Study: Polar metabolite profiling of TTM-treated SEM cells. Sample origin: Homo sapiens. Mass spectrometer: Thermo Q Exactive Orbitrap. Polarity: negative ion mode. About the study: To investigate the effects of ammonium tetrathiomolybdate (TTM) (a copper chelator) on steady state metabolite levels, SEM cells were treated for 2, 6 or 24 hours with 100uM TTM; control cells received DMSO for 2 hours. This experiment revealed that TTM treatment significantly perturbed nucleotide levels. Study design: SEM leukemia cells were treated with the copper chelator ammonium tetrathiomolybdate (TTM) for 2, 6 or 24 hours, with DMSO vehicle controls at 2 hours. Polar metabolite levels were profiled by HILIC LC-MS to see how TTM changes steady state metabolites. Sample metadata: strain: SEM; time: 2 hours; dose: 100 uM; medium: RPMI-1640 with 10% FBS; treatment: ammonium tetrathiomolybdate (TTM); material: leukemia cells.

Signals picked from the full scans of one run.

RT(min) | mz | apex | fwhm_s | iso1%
7.46 | 105.019 | 1.3e9 | 10 | -
7.48 | 219.031 | 5.7e8 | 26 | 6
7.48 | 218.035 | 1.4e8 | 26 | -
7.48 | 165.040 | 1.1e7 | 16 | -
7.48 | 89.024 | 9.0e6 | 29 | -
7.52 | 192.051 | 1.7e7 | 17 | 7
7.54 | 135.030 | 5.6e6 | 5 | -
7.55 | 330.979 | 7.3e6 | 21 | 12
7.59 | 106.022 | 1.9e7 | 10 | -
7.59 | 127.003 | 1.1e7 | 21 | 6
7.59 | 306.063 | 6.9e6 | 16 | -
7.59 | 215.019 | 4.9e6 | 20 | -
7.61 | 189.021 | 2.6e7 | 18 | 6
7.61 | 188.024 | 6.1e6 | 18 | -
7.63 | 190.035 | 6.3e7 | 27 | 7
7.63 | 257.981 | 1.5e7 | 8 | 12
7.63 | 94.980 | 9.1e6 | 18 | -
7.63 | 275.021 | 8.8e6 | 10 | 7
7.63 | 377.053 | 3.8e6 | 5 | -
7.63 | 381.078 | 3.7e6 | 20 | 15
7.65 | 130.014 | 5.2e7 | 18 | 5
7.65 | 304.048 | 8.8e6 | 14 | -
7.67 | 170.993 | 9.4e6 | 20 | 8
7.67 | 131.035 | 5.6e6 | 16 | -
7.67 | 161.009 | 5.1e6 | 25 | -
7.67 | 305.068 | 4.9e6 | 12 | -
7.67 | 403.060 | 4.9e6 | 21 | -
7.71 | 305.032 | 3.8e6 | 26 | 16
7.73 | 88.004 | 1.6e7 | 14 | 2
7.73 | 136.033 | 1.1e7 | 7 | -
7.73 | 334.058 | 4.1e6 | 10 | -
7.75 | 248.045 | 3.4e7 | 14 | 10
7.75 | 257.981 | 1.8e7 | 5 | 14
7.75 | 94.980 | 9.1e6 | 13 | -
7.75 | 283.012 | 7.4e6 | 12 | 5
7.77 | 249.042 | 1.4e8 | 14 | 7
7.77 | 336.074 | 5.9e6 | 12 | 18
7.77 | 366.085 | 5.4e6 | 10 | 14
7.78 | 163.024 | 1.2e8 | 5 | -
7.80 | 136.033 | 1.4e7 | 10 | -
7.80 | 402.991 | 1.0e7 | 16 | 18
7.82 | 222.061 | 2.4e7 | 12 | 7
7.82 | 201.040 | 1.4e7 | 15 | 9
7.82 | 229.958 | 7.5e6 | 16 | 8
7.82 | 394.079 | 4.6e6 | 8 | 17
7.82 | 291.071 | 4.6e6 | 23 | 15
7.84 | 277.037 | 6.5e7 | 12 | 9
7.84 | 276.040 | 1.6e7 | 12 | -
7.86 | 373.069 | 4.8e6 | 9 | 20
7.88 | 257.981 | 2.9e7 | 5 | -
7.90 | 163.024 | 5.2e8 | 7 | -
7.90 | 334.046 | 3.8e7 | 10 | -
7.92 | 335.042 | 1.5e8 | 10 | 12
7.92 | 369.013 | 6.2e6 | 9 | 15
7.94 | 337.058 | 9.1e7 | 9 | 12
7.94 | 201.051 | 8.4e7 | 14 | 6
7.94 | 336.062 | 2.2e7 | 9 | -
7.94 | 365.083 | 1.7e7 | 10 | -
7.94 | 349.038 | 4.9e6 | 15 | -
7.94 | 163.019 | 4.8e6 | 17 | -
7.96 | 307.047 | 1.8e8 | 20 | 10
7.96 | 327.056 | 3.1e7 | 10 | 12
7.98 | 163.025 | 7.8e8 | 10 | 6
7.98 | 306.051 | 4.7e7 | 17 | -
7.98 | 166.043 | 3.5e7 | 6 | -
8.00 | 341.018 | 1.4e7 | 17 | 12
8.00 | 117.019 | 7.7e6 | 6 | -
8.00 | 338.077 | 6.9e6 | 11 | -
8.01 | 103.003 | 1.7e8 | 18 | 4
8.01 | 339.073 | 2.8e7 | 10 | 15
8.01 | 329.072 | 2.0e7 | 15 | 14
8.01 | 163.017 | 6.1e6 | 13 | -
8.01 | 263.057 | 4.9e6 | 11 | -
8.03 | 165.040 | 8.9e8 | 9 | -
8.03 | 309.063 | 1.7e8 | 18 | 10
8.03 | 308.066 | 4.1e7 | 21 | -
8.03 | 343.033 | 9.0e6 | 11 | -
8.03 | 323.007 | 8.7e6 | 9 | -
8.03 | 459.044 | 8.5e6 | 14 | 18
8.03 | 135.020 | 4.1e6 | 8 | -
8.03 | 257.981 | 4.0e6 | 7 | -
8.05 | 75.009 | 2.8e7 | 7 | -
8.05 | 245.043 | 8.0e6 | 11 | -
8.05 | 325.023 | 5.3e6 | 9 | -
8.07 | 135.030 | 4.0e9 | 7 | 5
8.07 | 295.012 | 1.9e7 | 10 | 8
8.07 | 431.049 | 1.6e7 | 9 | 19
8.07 | 117.019 | 1.3e7 | 8 | -
8.07 | 167.044 | 1.0e7 | 15 | -
8.07 | 165.047 | 6.2e6 | 14 | -
8.07 | 331.088 | 5.8e6 | 10 | -
8.09 | 279.052 | 8.8e8 | 24 | 8
8.09 | 278.056 | 2.1e8 | 23 | -
8.09 | 313.023 | 5.6e7 | 14 | 10
8.09 | 271.066 | 3.6e7 | 11 | 9
8.09 | 299.061 | 1.3e7 | 16 | 10
8.09 | 89.024 | 1.3e7 | 16 | -
8.09 | 147.030 | 8.9e6 | 31 | -
8.09 | 101.024 | 4.5e6 | 31 | -
8.11 | 135.025 | 2.7e7 | 17 | -
